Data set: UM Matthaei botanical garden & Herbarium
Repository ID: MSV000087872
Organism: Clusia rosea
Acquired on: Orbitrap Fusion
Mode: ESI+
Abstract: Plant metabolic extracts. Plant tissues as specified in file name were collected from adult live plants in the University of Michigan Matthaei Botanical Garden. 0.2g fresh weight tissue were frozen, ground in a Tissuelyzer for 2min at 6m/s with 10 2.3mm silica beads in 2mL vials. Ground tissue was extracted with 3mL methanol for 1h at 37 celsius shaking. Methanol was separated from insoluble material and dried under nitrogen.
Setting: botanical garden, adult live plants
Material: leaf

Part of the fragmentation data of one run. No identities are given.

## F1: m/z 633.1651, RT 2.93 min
52.9777:4 189.2327:5 457.1318:35 633.1637:100

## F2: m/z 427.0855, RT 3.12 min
251.0524:19 302.3447:3 368.2104:3 427.0813:100

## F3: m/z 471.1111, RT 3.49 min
295.0789:37 338.3777:5 425.1466:12 443.0810:6 471.1064:100

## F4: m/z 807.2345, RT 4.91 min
323.0559:1 329.0661:3 341.0663:4 342.0735:2 346.0685:6 359.0761:19 360.0841:5 361.0917:100 493.1331:1 645.1813:45

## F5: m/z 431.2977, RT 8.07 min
163.0727:100 165.0909:3 177.0884:22 179.1040:4 207.0990:17 209.1147:5 239.1250:8 251.1614:50 281.1720:53 327.2138:12

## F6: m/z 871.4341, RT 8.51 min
313.2737:33 333.1512:56 335.2583:22 372.9882:18 533.2543:47 592.2698:41 593.2763:100 611.2180:26 615.1927:14 633.2019:13
